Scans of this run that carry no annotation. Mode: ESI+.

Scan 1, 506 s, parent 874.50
264.932:35 629.320:45 669.310:21 850.520:27 851.021:21 851.309:33 853.481:27 854.500:25 854.999:26 855.277:29 855.513:32 860.490:27 861.494:26 862.503:34 863.019:34 863.419:75 863.524:21 864.033:100 864.432:36 864.536:100 865.028:66 865.511:46 867.295:23 869.509:29 870.521:23 871.028:29 871.533:36 872.029:63 872.531:92 874.509:26

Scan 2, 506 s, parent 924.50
264.935:16 822.294:8 839.329:10 902.009:14 902.504:19 903.001:18 903.512:15 904.016:10 904.538:12 905.057:9 905.559:13 906.554:11 907.451:44 908.481:16 909.031:9 909.495:18 910.521:8 911.569:9 912.055:9 912.547:9 914.557:10 916.526:10 917.545:9 918.544:13 919.573:32 920.067:40 920.464:61 920.570:15 921.443:100 921.567:13 922.440:51 922.572:14

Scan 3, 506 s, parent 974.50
264.933:29 933.575:16 935.075:19 938.546:16 946.562:16 950.557:27 951.062:22 951.472:22 951.556:16 952.528:17 953.919:16 954.091:16 954.569:19 956.552:23 957.540:50 958.040:31 958.552:43 959.044:36 959.385:100 959.533:67 960.073:21 960.394:61 960.558:24 961.096:23 961.401:24 961.568:22 962.565:22 964.550:29 965.041:15 965.538:24 966.337:51 966.523:19 967.052:22 967.348:29 971.505:19 972.554:35

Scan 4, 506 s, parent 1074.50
264.931:5 936.332:4 1030.630:5 1038.636:8 1039.136:6 1039.646:6 1050.126:4 1050.472:57 1051.476:100 1052.478:45 1053.483:12 1054.476:7 1054.634:10 1055.621:10 1056.076:4 1057.592:5 1058.404:73 1059.403:50 1060.401:27 1060.615:4 1061.120:6 1061.403:9 1062.603:6 1068.603:6 1069.618:8 1070.097:4 1070.609:10 1072.449:30

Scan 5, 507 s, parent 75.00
51.021:5 53.001:21 53.036:5 55.054:7 56.046:5 59.050:100 60.048:15 60.079:9 69.045:16 70.063:8 72.081:11

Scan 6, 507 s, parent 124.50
55.053:10 56.049:11 57.068:6 58.064:54 59.049:43 59.070:8 65.038:19 67.050:8 69.070:7 70.064:13 72.078:12 73.064:22 77.039:12 78.038:6 79.054:12 85.073:8 91.053:14 92.047:4 93.051:12 103.051:12 106.063:7 107.071:6 108.081:10 109.006:7 109.066:6 110.058:6 111.085:9 114.063:11 114.092:7 117.062:14 118.084:100 119.089:8 120.079:6 121.029:17 121.065:8 122.092:11

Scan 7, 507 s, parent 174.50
55.054:32 59.050:34 70.066:42 73.065:46 77.039:36 79.054:28 81.070:38 84.082:31 84.960:27 91.054:50 93.069:33 105.069:33 107.050:32 107.083:28 115.057:30 116.069:29 127.054:24 128.065:24 130.072:51 131.091:29 132.081:36 133.098:25 135.044:60 135.104:30 136.050:26 137.066:27 149.025:100 149.118:24 151.110:30 157.095:55 158.096:38 162.115:100 163.042:37 163.125:49 165.075:25 170.099:28

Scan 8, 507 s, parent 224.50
57.069:7 58.994:5 77.005:5 91.052:6 93.068:5 95.083:4 104.999:100 128.060:4 129.069:7 130.031:7 131.046:4 135.080:4 143.051:10 145.099:7 146.058:5 149.022:23 159.064:9 160.097:5 161.062:83 162.068:6 165.055:9 166.057:4 173.082:7 176.035:6 177.053:10 177.126:5 203.055:6 204.104:14 205.160:24 206.047:5 207.173:6 216.168:5 217.108:8 219.176:4 220.183:6 222.112:5

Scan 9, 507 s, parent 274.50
104.998:26 133.084:4 143.053:4 149.022:100 150.025:12 161.062:21 205.087:8 227.071:4 233.085:5 250.109:10 260.175:5 272.091:10

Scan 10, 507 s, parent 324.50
73.027:17 87.044:18 89.060:100 99.044:10 133.087:79 155.102:11 173.081:10 177.113:46 199.178:9 207.031:10 207.138:11 217.105:9 219.118:11 221.138:14 227.113:13 241.138:12 245.107:11 255.113:18 263.162:9 264.940:23 273.125:19 283.176:9 287.141:9 296.185:50 296.687:16 301.137:10 304.701:20 305.168:15 306.167:13 307.170:10 311.206:10 315.146:21 316.183:44 318.131:10 319.160:13 321.136:11

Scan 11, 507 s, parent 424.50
87.045:36 89.060:66 133.087:100 177.115:30 195.117:53 206.047:62 207.032:49 211.005:38 221.086:25 223.073:66 232.983:62 261.143:28 264.935:25 281.046:28 289.183:23 296.105:26 327.203:23 341.018:24 362.216:30 391.224:30 396.752:23 397.256:23 399.257:28 405.759:48 406.263:43 409.185:49 410.123:31 411.125:31 411.222:35 413.241:76 413.735:29 415.255:75 416.259:38 419.202:27 420.224:41 421.206:27

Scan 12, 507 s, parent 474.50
89.058:24 133.085:47 147.066:24 163.149:18 177.113:21 221.087:22 248.960:50 250.106:17 264.932:64 281.048:18 298.236:52 341.017:69 342.014:19 343.015:23 369.120:23 429.091:44 430.090:23 435.250:31 443.768:21 445.120:54 446.118:32 447.118:19 451.200:17 452.285:31 452.795:19 453.209:19 453.343:19 455.248:23 457.263:18 458.261:18 459.275:53 460.285:25 461.297:100 461.798:51 468.289:18 472.280:25

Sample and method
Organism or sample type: Homo sapiens
Mass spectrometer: TripleTOF 5600+
Sample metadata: material: serum; method: SWATH positive mode; clinical group: NASH with hepatocellular carcinoma
Data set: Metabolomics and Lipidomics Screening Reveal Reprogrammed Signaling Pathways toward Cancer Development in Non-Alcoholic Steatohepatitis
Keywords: NASH, HCC, Cancer, Metabolomics
